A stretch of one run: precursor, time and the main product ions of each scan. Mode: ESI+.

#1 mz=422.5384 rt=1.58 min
> 50 %	377.0126 368.0302 131.0017
15–50 %	418.0483 410.3335 397.0328 394.8632 386.0251 376.8200 376.1701 359.0069 344.9493 323.0846 311.1167 309.0000 289.9380 285.0236 279.1605 270.7833 242.1368 238.0050 230.1119 227.9327 184.0081 177.0092 171.0099 149.0144 100.9847

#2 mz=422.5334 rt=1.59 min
> 50 %	420.2232 377.0158 247.9278 149.0166
15–50 %	393.9752 387.1136 375.1812 352.8811 342.1097 310.1336 309.0269 306.9992 297.9863 293.1223 291.9278 289.9420 275.1217 274.9261 258.0654 249.9977 249.9572 222.9585 221.0442 182.0805 177.0927 167.0254 141.0540 130.9951

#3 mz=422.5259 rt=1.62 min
> 50 %	377.0111 376.0729 375.3031 307.0460 167.0206 131.0032
15–50 %	414.9485 398.9771 397.0294 386.0272 365.8930 347.0260 330.9651 320.8058 317.1481 309.1291 290.9266 269.9170 252.9055 227.2107 210.9774 204.9783 203.9952 186.9306 174.9759 149.0132 136.0005 98.9684

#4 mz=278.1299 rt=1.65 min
> 50 %	259.1212
15–50 %	278.1317 260.1169 201.0970 196.0735 163.1212 147.0607 122.0600 86.0959 84.9622
4–15 %	276.1247 241.0399 231.9320 218.0160 217.0955 213.9269 204.9444 201.1243 188.1036 186.1110 184.9456 164.9296

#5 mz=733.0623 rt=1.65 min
> 50 %	644.0124 622.0306 377.0160
15–50 %	623.0331 397.0304 386.0176 149.0133 131.0037 115.0408
4–15 %	647.0855 644.9821 641.0055 602.0366 602.0049 582.0092 564.9902 516.9108 425.0343 382.9298 378.0291 375.7489 371.0750 367.0027 331.9525 284.9815 195.0926 167.0222 148.9689

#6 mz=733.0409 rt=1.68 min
> 50 %	622.0246 377.0190
15–50 %	644.0179 623.0324 602.0073 540.0085 167.0267 149.0109 130.9983
4–15 %	697.9872 650.0118 645.0079 643.9407 640.0533 624.0231 623.5375 602.0424 568.0809 542.0249 538.0432 521.9996 519.9899 428.9306 386.0220 297.9871 294.9333 248.9818 153.0045

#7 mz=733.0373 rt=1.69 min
> 50 %	622.0296
15–50 %	644.0062 602.0213 540.0197 386.0157 167.0241 149.0069 131.0021 115.0364
4–15 %	677.9758 645.0095 640.9972 634.0346 624.0242 558.9478 542.0029 455.9863 449.9892 390.1046 386.4592 378.4581 377.0154 376.4223 288.9980 273.8701 262.9489 171.0150 112.9880

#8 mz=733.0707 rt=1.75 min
> 50 %	622.0287
15–50 %	644.0249 623.0205 377.0210 167.0230 149.0121 131.0002 88.0702
4–15 %	602.0468 580.0529 542.0128 541.0034 539.9904 526.6733 455.9794 438.8769 425.9223 393.9645 378.0911 376.1524 308.7256 306.8560 254.0035 232.0535 223.0447 153.0019 151.1631 113.1056

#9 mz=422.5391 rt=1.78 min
> 50 %	377.0214 285.1034 149.0119 131.0038 111.0466 100.9912
15–50 %	385.4663 378.0054 358.1495 356.3997 340.9489 334.0085 332.9465 314.0270 309.1436 296.9334 294.9463 288.9214 253.0097 245.9367 242.9270 222.9666 215.0285 205.1013 183.7856 137.0126 98.9712 92.9851

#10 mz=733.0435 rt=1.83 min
> 50 %	644.0090 622.0349
15–50 %	645.0175 640.9995 623.0333 602.0192 540.0031 423.0412 377.0144 376.7077 149.0118 131.0010
4–15 %	647.0580 643.1165 622.2024 540.9940 473.1074 392.4672 391.9242 385.1099 381.7834 376.9807 376.4395 323.9996 244.9904 242.9291 116.0347 115.0422

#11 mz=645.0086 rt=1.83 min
> 50 %	623.0363 608.7562 577.2769 575.8518 552.7426 528.9103 526.2637 523.9091 514.5380 507.5354 488.9966 409.1250 327.0528 316.1186 235.0634 202.9993 140.9843 131.0704 84.0448
15–50 %	608.2247 211.0580

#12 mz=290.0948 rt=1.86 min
> 50 %	290.0959 273.1052 269.9091 266.9156 244.0892 206.0795 183.0835
15–50 %	288.1540 272.0877 268.9553 250.0849 249.0363 246.1432 245.1221 245.0901 245.0615 239.1093 232.1019 228.0314 218.1908 215.0696 212.0680 188.0705 178.0903 177.0203 171.0597 152.9770 148.0746

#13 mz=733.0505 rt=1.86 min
> 50 %	644.0169 622.0290 377.0224
15–50 %	602.0272 212.9152 149.0087 131.0028
4–15 %	650.5107 624.0442 596.9950 573.0685 544.9940 542.0089 540.0052 422.4940 395.9671 383.3581 376.9715 375.8924 362.1006 335.9799 274.9308 226.0410 191.9559 167.0248 116.9855 115.0451 113.0327

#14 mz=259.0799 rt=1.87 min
> 50 %	167.0253 149.0106
15–50 %	230.0824 224.0911 223.0489 216.9303 213.0815 210.0955 196.9218 186.9958 172.9947 171.0976 156.9755 140.0013 132.0993 131.0013

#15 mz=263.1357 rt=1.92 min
> 50 %	261.1303
15–50 %	263.1367
4–15 %	232.8764 185.0449 149.0402 84.0767
≤ 4 %	244.1187 244.0896 234.1090 228.1221 220.9746 218.0803 202.0861 193.0668 191.1321 127.0379 113.1329 100.0748

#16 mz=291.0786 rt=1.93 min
> 50 %	289.0882
4–15 %	289.1744 276.1258 272.0987 249.0460 245.1569 234.9492 233.0724 221.0388 219.0522 217.0878 202.0536 198.0010 197.0627 195.0501 177.0400 176.0357 164.1324 139.0402 133.0143 122.0216 117.0119 111.0443 107.0606 86.0978 81.0336
≤ 4 %	232.0803 120.0667

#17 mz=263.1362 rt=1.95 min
> 50 %	261.1312
15–50 %	263.1353
≤ 4 %	257.0518 252.0566 229.0800 198.0363 125.0952 89.0574

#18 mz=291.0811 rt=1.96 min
> 50 %	289.0905
15–50 %	291.0840
4–15 %	265.1032 249.0937 221.0668 197.0600 177.0413 158.1175 119.0545 115.0064
≤ 4 %	289.1793 258.1251 239.0838 237.2193 237.0593 231.0897 230.0828 225.0715 207.0533 205.0871 205.0477 189.0404 163.0355 154.0540 152.0542 136.0767 131.0042 115.0546

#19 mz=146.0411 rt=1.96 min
> 50 %	146.0422 126.0428
15–50 %	143.0435 136.9536 133.0330 124.0240 120.0239 119.0017 100.0281
4–15 %	128.9479 121.9543 119.8651

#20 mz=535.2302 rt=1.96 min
> 50 %	297.0934
15–50 %	298.0966 261.1363
4–15 %	519.2606 505.0300 487.0661 477.0908 456.0489 446.0973 442.0693 438.4722 432.9414 426.0639 417.0251 414.1224 383.0827 371.0728 356.1351 341.1468 310.1371 299.1021 297.0603 259.1136 230.1052 229.0552 209.0683
≤ 4 %	346.9949 342.0989

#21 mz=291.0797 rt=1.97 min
> 50 %	289.0878
4–15 %	280.9190 278.0614 273.1238 269.1217 268.9680 242.1219 235.0800 233.1328 231.0831 228.0666 221.0696 197.9994 192.0880 184.1129 181.0368 179.0993 177.0438 161.0600 160.0273 149.0238 148.0707 145.0184 127.0409 86.0956 85.0823
≤ 4 %	228.0854 167.1052

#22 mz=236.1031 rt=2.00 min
> 50 %	236.1052 218.0939
4–15 %	221.0646 219.0828 212.9612 207.0602 201.8724 200.0771 195.0126 174.1025 173.0701 169.9457 163.0993 162.0683 150.0674 149.0590 137.1050 133.0850 132.0566 119.0703 116.0882 116.0680 111.9687

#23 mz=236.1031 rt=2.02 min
> 50 %	236.1053
15–50 %	218.0939 150.0662
4–15 %	229.1255 219.0899 217.0280 200.0807 194.1312 190.0937 176.0417 162.0653 159.9313 130.0237 123.0590 106.9875
≤ 4 %	208.0167 207.0524 188.0122 179.0271 177.0579 174.0772 149.0579 135.0526 130.9986

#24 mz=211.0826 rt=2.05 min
> 50 %	211.0842
15–50 %	154.0608 96.0436
4–15 %	209.0589 201.1114 196.0610 194.1163 193.1040 192.0993 162.9079 155.0662 153.1429 153.0729 149.0138 143.9743 130.9970 125.9884 117.0701 102.9722 95.0475

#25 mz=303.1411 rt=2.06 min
> 50 %	303.1405
15–50 %	301.1223
4–15 %	301.1860 290.0863 286.1006 285.1263 283.1385 276.1400 268.1185 266.9711 256.1208 248.9172 246.1172 245.1357 244.0869 223.1059 217.9910 214.0863 207.0802 191.8633 184.0486 182.0794 172.0596 169.0962 156.1032 152.0564 145.0940 128.0672

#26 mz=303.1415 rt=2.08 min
> 50 %	303.1418
4–15 %	297.0494 286.1073 285.1165 276.8716 273.9536 259.1064 251.0990 249.1038 243.1170 240.8746 227.0808 223.0244 215.0858 214.0823 198.0486 192.1140 169.0614 158.1163 157.0588 142.0834 141.1026 133.0739 113.0610 88.9167 81.0665
≤ 4 %	269.0874 242.9832

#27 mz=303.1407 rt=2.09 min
> 50 %	303.1405
4–15 %	301.1753 285.1310 267.1093 243.0759 239.0009 230.0261 222.9586 178.1224 172.0426 157.9987 157.0633 140.0204 126.0569 110.0621
≤ 4 %	286.1096 283.0962 231.0056 221.0427 215.0013 209.0764 188.1223 187.0459 177.0909 158.1150 144.1006 125.0918

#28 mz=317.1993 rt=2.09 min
> 50 %	263.1484 175.0956 87.0435
4–15 %	315.1443 309.1599 304.1728 299.0944 298.1348 282.1621 281.1588 281.1198 276.0606 274.1255 271.1595 264.1549 251.0810 246.0809 241.1299 231.1496 227.0911 226.1199 223.0485 202.0477 164.0882 155.0411 131.0685 121.0765 83.0471

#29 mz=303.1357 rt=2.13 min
> 50 %	301.1206
15–50 %	297.0354 288.0938 286.0818 284.0938 277.0984 275.1571 273.0976 269.1173 261.1508 256.1281 250.0455 229.0608 226.0947 217.1028 214.1233 212.9163 200.0353 191.1190 187.1255 180.0972 176.9817 169.0016 158.1239 158.1057 149.1280 145.1045 84.0791

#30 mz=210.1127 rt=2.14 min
> 50 %	210.1139
15–50 %	96.0410
4–15 %	197.0736 196.9908 195.1244 191.1042 166.1052 166.0896 163.0860 163.0577 123.0233

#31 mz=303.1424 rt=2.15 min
> 50 %	303.1407
15–50 %	285.1196 237.0133
4–15 %	295.0180 263.1046 256.1419 255.0166 245.0994 225.1323 217.0953 212.1124 211.1419 204.0685 200.9863 197.0656 191.0275 185.0483 184.0723 170.0820 165.1039 160.0806 154.0824 149.0595 145.0646 144.0901 141.0525 138.0926 103.0552

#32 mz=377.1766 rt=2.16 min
> 50 %	377.1800
4–15 %	375.1514 361.1454 360.1394 360.1066 358.1624 358.1321 343.0679 318.1195 311.9510 260.1173 253.0489 246.0876 240.0667 223.1078 218.0911 212.9034 211.0275 208.0929 196.0977 157.0620 153.0041 151.0416 149.0125 148.9941 133.0429 131.0029 85.0262

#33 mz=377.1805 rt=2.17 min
> 50 %	377.1795
4–15 %	375.1978 375.1730 358.1115 350.1478 350.0453 343.0753 321.1861 299.9907 289.1278 270.0738 243.1332 238.0154 230.1372 229.0816 223.0103 217.1064 206.0464 190.0893 185.0585 181.0662 177.1064 149.0135 137.1087 120.0815 117.0589 107.9132 102.9652

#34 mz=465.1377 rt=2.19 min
> 50 %	465.1397
4–15 %	410.0986 404.1601 350.1365 343.2228 305.1599 283.1110 273.0717 239.0911 193.9997 193.0438 161.0551 146.8682 89.0610
≤ 4 %	440.0894 423.1633 365.0352 356.0349 337.1781 284.1240 282.1401 275.0737 267.0858 257.0034 250.1375 231.1100 167.0828 114.0518

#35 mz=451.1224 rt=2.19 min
> 50 %	451.1206
4–15 %	449.2012 449.1493 439.0934 437.3404 432.1727 407.1024 387.1907 366.1143 359.0967 344.0984 331.1718 318.1750 305.1061 287.1509 250.1229 223.0550 220.0802 204.1102 202.1218 185.0926 183.0648 167.0726 153.0255 151.0797 147.0799 146.0761 111.0342

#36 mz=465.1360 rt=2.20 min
> 50 %	465.1404
4–15 %	450.1353 425.0934 390.0536 381.0967 354.1004 344.1047 339.1270 337.1828 324.1260 313.0536 303.0508 300.1126 299.1810 294.1192 283.1090 277.0928 276.3392 269.0259 239.0870 221.9143 210.0708 201.1203 195.1073 161.9982 157.0618 157.0132 93.0695

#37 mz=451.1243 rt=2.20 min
> 50 %	451.1192
15–50 %	449.1976
4–15 %	434.2249 430.2615 426.0731 415.0651 408.1702 405.0595 399.2347 393.1489 388.1136 371.1332 352.1377 339.3642 337.0323 331.1721 311.1492 306.1297 285.0692 283.0129 278.0867 271.0795 256.1325 252.0311 244.0945 211.0384 196.0613 164.0692

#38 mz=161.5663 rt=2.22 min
> 50 %	148.0569 139.0518 126.0456
15–50 %	145.0202 140.0570 127.0385
4–15 %	148.1008 139.9838 137.0116 135.0465 120.0007 114.9461 113.0391 100.9927 100.0280

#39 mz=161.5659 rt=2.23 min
> 50 %	148.0558 139.0531 126.0432
15–50 %	125.0332 119.0022 100.9916
4–15 %	157.9948 149.0599 146.0119 145.0199 143.0064 141.0462 140.0661 137.0573 137.0117 135.0495 134.9747 121.0337 117.0067 113.0365 104.0339 96.9908 81.0721

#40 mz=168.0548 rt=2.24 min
> 50 %	168.0546
15–50 %	139.0524 126.0431
4–15 %	148.0565 133.0360 84.9584
≤ 4 %	162.0106 155.0428 147.0383 145.8560 140.1116 135.0472 135.0257 130.9192 130.0473 127.0440 126.1369 123.0906 119.0025 117.0389 117.0174 113.0955 113.0359 104.9076 102.9681 100.9906 95.0251 88.9874

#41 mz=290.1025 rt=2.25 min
> 50 %	290.0997 272.0956
15–50 %	199.0314
4–15 %	288.1584 288.1211 285.1859 283.1351 279.1292 275.7454 273.1122 244.0938 231.0645 230.0809 227.8593 227.0897 203.8731 202.0974 200.0797 188.1158 177.0787 176.9893 175.1146 164.9823 156.1714 135.0450 133.0529 122.0953 109.0496

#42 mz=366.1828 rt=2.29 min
> 50 %	347.1665
15–50 %	366.1845 348.1691
4–15 %	364.1871 364.1481 355.9967 324.9862 250.9512 244.7982 244.1131 221.0831 220.9759 218.1457 174.1158 119.0842
≤ 4 %	364.0425 348.1264 332.1010 304.1139 302.1649 291.1231 273.1312 240.1206 216.1352 195.0663 190.0843 180.0727 160.0740

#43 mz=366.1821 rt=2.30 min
> 50 %	347.1688
15–50 %	366.1822
4–15 %	364.1642 350.1561 349.1791 348.1704 327.8542 320.1698 295.8781 264.0844 246.0966 210.0331 205.0578 193.0441 188.9411 188.1139 165.0530 162.0762 158.0990 151.0502 132.0577 131.0007 117.0680 86.0945
≤ 4 %	345.0365 275.1370 260.1308 120.0777

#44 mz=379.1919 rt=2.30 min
> 50 %	379.1942 361.1491
15–50 %	377.1542
4–15 %	363.1427 362.1607 355.2092 322.1907 304.1447 289.9683 289.0911 283.0670 271.0955 266.0068 265.1124 255.0632 240.1097 234.1613 202.0915 199.1370 188.1250 187.0751 175.1006 172.0736 151.0726 138.1148 126.0488 124.0769 101.9741

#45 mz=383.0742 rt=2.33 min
> 50 %	383.0718
4–15 %	381.1715 381.1126 366.0478 363.1653 357.1770 354.1980 325.1082 283.1246 270.1089 236.0531 234.1106 217.1150 211.1266 210.1191 207.1035 205.1984 201.1422 201.1080 201.0559 132.0656 130.0253 128.1042 127.0406 123.0530 115.9691 110.0731 92.9493

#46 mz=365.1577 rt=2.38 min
> 50 %	363.1620
15–50 %	365.1586

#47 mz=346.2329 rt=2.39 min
> 50 %	327.2014 89.0595
15–50 %	328.2046 177.1129 133.0857
4–15 %	344.2297 329.2084 221.1381 134.0895
≤ 4 %	283.1766 239.1475 183.0787 90.0623

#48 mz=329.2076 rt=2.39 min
> 50 %	327.2009 133.0857 89.0592
15–50 %	177.1127 134.0892
4–15 %	329.2068 283.1747 239.1483 221.1375 178.1130 90.0615
≤ 4 %	195.1235 107.0708

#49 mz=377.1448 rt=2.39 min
> 50 %	377.1419
4–15 %	333.1218 319.1376 275.1087 260.1052 137.0189
≤ 4 %	375.1596 361.1202 357.2206 335.0768 331.0432 292.0589 290.0979 244.0893 237.0667 219.1176 215.0318 202.8362 197.0598 197.0127 183.0685 177.0820 174.0918 171.0584 161.0452 153.0163 149.0130 134.0595

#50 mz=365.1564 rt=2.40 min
> 50 %	365.1566 363.1624
4–15 %	305.1599

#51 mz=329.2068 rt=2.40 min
> 50 %	327.2016 133.0857 89.0593
15–50 %	177.1120
4–15 %	283.1743 239.1503 221.1389 178.1156 134.0885 90.0621
≤ 4 %	329.2060 195.1224 107.0690 87.0425

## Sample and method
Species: Homo sapiens
MS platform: maXis impact HD
Preparation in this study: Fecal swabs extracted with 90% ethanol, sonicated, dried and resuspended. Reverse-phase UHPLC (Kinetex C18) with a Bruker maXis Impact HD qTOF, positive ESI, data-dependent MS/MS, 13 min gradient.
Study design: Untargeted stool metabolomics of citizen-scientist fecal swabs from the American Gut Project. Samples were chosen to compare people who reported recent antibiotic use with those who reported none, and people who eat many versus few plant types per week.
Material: stool (fecal swab)
Method: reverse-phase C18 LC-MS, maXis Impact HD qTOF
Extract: 90% ethanol-water
Study: American Gut Phase 1 - Metabolomics
Repository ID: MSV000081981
